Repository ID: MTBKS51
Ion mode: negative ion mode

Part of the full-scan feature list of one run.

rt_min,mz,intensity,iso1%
8.79,162.841,9.1e0,-
8.79,176.854,5.3e0,-
8.81,352.862,1.1e1,-
8.81,378.774,6.1e0,-
8.83,113.928,5.4e0,-
8.83,187.982,5.1e0,-
8.85,151.920,4.8e0,-
8.86,206.977,2.0e1,-
8.86,112.985,8.1e0,-
8.87,190.923,1.3e1,-
8.87,160.841,6.2e0,-
8.87,118.990,6.1e0,-
8.87,188.863,5.1e0,-
8.88,103.922,1.9e1,-
8.88,262.860,1.2e1,-
8.91,161.872,7.1e0,-
8.91,122.898,7.1e0,-
8.91,469.789,7.1e0,-
8.91,157.934,3.0e0,-
8.93,102.950,3.6e1,-
8.93,162.984,1.6e1,-
8.93,114.936,1.5e1,-
8.94,173.873,2.0e1,-
8.94,405.273,1.4e1,-
8.94,136.892,8.1e0,-
8.95,532.100,2.4e1,-
8.95,510.031,1.4e1,-
8.95,225.907,4.1e0,-
8.96,105.938,5.1e0,-
8.96,127.933,5.1e0,-
8.96,146.936,1.7e1,-
8.96,526.101,7.1e0,-
8.98,647.341,1.9e1,-
8.98,693.338,1.4e1,-
8.98,794.968,4.1e0,-
8.99,206.973,1.6e1,-
8.99,172.869,8.5e0,-
9.00,174.873,1.7e1,-
9.01,103.921,1.2e1,-
9.02,144.927,2.1e1,-
9.02,101.943,1.0e1,-
9.02,206.823,9.1e0,-
9.02,585.033,8.1e0,-
9.02,188.858,5.1e0,-
9.03,165.903,5.0e0,-
9.04,162.986,1.3e1,-
9.04,125.931,1.1e1,-
9.04,162.838,8.9e0,-
9.04,510.059,7.1e0,-
9.05,225.892,5.1e0,-
9.06,125.876,2.6e1,-
9.07,393.202,1.5e1,-
9.07,135.904,1.6e1,-
9.07,126.934,4.1e0,-
9.08,145.928,1.3e1,-
9.09,221.158,4.4e1,-
9.10,206.978,2.2e1,-
9.10,237.115,1.7e1,-
9.10,294.188,1.3e1,-
9.10,105.935,4.1e0,-
9.11,112.984,1.2e1,-
9.11,393.195,1.2e1,-
9.12,117.929,2.9e1,-
9.12,447.134,6.1e0,-
9.13,187.844,6.1e0,-
9.15,146.938,2.1e1,-
9.15,162.984,1.5e1,-
9.15,199.858,1.2e1,-
9.15,183.014,1.0e1,-
9.15,237.121,9.1e0,-
9.15,429.804,5.1e0,-
9.17,125.931,2.1e1,-
9.17,134.895,1.7e1,-
9.17,556.036,7.1e0,-
9.18,221.154,3.0e1,-
9.18,141.869,5.1e0,-
9.18,339.208,1.0e1,-
9.18,207.833,1.0e1,-
9.18,118.992,8.0e0,-
9.19,134.987,6.2e0,-
9.20,122.896,7.1e0,-
9.20,168.848,4.1e0,-
9.21,137.011,3.6e1,-
9.21,221.159,2.5e1,-
9.21,405.270,1.5e1,-
9.21,118.941,6.1e0,-
9.22,162.840,1.2e1,-
9.23,127.874,1.2e1,-
9.25,183.019,1.1e1,-
9.26,172.868,1.1e1,-
9.28,293.177,2.1e1,-
9.28,237.106,6.1e0,-
9.28,206.843,4.1e0,-
9.29,103.920,1.2e1,-
9.29,160.844,9.9e0,-
9.29,153.866,6.1e0,-
9.30,125.929,1.7e1,-
9.31,102.950,3.5e1,-
9.31,118.995,8.1e0,-
9.32,368.978,1.2e1,-
9.32,199.855,7.1e0,-
9.33,287.774,8.1e0,-
9.34,100.934,3.1e1,-
9.34,145.929,1.8e1,-
9.34,190.927,8.1e0,-
9.34,206.829,7.1e0,-
9.34,676.033,5.9e0,-
9.34,648.039,5.1e0,-
9.35,125.873,2.6e1,-
9.35,114.937,2.1e1,-
9.35,206.974,1.7e1,-
9.36,103.921,2.0e1,-
9.36,101.939,9.8e0,-
9.37,112.987,8.1e0,-
9.38,118.933,9.1e0,-
9.38,168.840,5.1e0,-
9.39,520.062,6.1e0,-
9.40,173.872,1.9e1,-
9.40,161.910,4.1e0,-
9.41,207.840,1.0e1,-
9.41,168.992,6.9e0,-
9.41,300.867,4.1e0,-
9.42,136.890,1.0e1,-
9.42,129.877,5.1e0,-
9.44,134.896,1.7e1,-
9.44,141.870,6.0e0,-
9.45,368.978,4.4e1,-
9.45,101.937,1.2e1,-
9.45,199.850,9.1e0,-
9.45,144.928,1.7e1,-
9.45,206.970,1.5e1,-
9.45,263.867,9.1e0,-
9.46,236.107,4.4e1,-
9.46,125.930,1.3e1,-
9.47,162.982,1.0e1,-
9.47,162.840,9.9e0,-
9.48,190.931,9.1e0,-
9.49,159.873,1.1e1,-
9.49,119.917,3.0e0,-
9.50,221.155,1.9e1,-
9.50,114.940,1.4e1,-
9.50,134.894,1.8e1,-
9.51,162.987,1.2e1,-
9.51,287.786,7.1e0,-
9.51,126.940,4.1e0,-
9.52,146.941,1.8e1,-
9.52,262.855,1.0e1,-
9.53,368.975,3.5e1,-
9.53,144.923,2.2e1,-
9.53,173.874,1.7e1,-
9.53,103.924,1.1e1,-
9.54,189.851,8.1e0,-
9.55,100.932,3.3e1,-
9.55,217.866,1.5e1,-
9.55,228.803,4.1e0,-
9.56,118.930,1.4e1,-
9.56,160.841,1.1e1,-
9.56,186.887,6.1e0,-
9.56,134.898,1.8e1,-
9.57,125.877,2.6e1,-
9.57,146.943,2.2e1,-
9.57,135.901,1.1e1,-
9.57,122.901,8.1e0,-
9.57,263.857,5.4e0,-
9.58,161.870,7.1e0,-
9.59,206.916,4.1e0,-
9.60,136.893,9.6e0,-
9.60,293.170,4.1e0,-
9.61,173.871,2.1e1,-
9.61,103.920,1.5e1,-
9.61,144.918,1.4e1,-
9.61,101.943,9.1e0,-
9.61,117.929,2.9e1,-
9.61,127.872,1.8e1,-
9.64,137.012,2.7e1,-
9.64,114.931,1.0e1,-
9.64,272.795,1.0e1,-
9.64,118.993,8.1e0,-
9.64,195.810,6.1e0,-
9.65,159.877,6.1e0,-
9.65,104.929,5.1e0,-
9.66,125.931,1.8e1,-
9.66,114.936,1.6e1,-
9.67,102.947,3.0e1,-
9.67,334.792,6.1e0,-
9.67,165.902,5.1e0,-
9.67,154.941,4.1e0,-
9.67,145.933,1.7e1,-
9.67,206.971,1.3e1,-
9.69,122.891,6.1e0,-
9.70,162.987,1.2e1,-
9.70,112.988,8.1e0,-
9.71,217.862,1.3e1,-
9.71,172.873,1.1e1,-
9.72,178.980,8.1e0,-
9.75,146.938,2.0e1,-
9.75,136.897,1.3e1,-
9.76,170.835,7.1e0,-
9.77,100.933,2.9e1,-
9.77,129.873,5.1e0,-
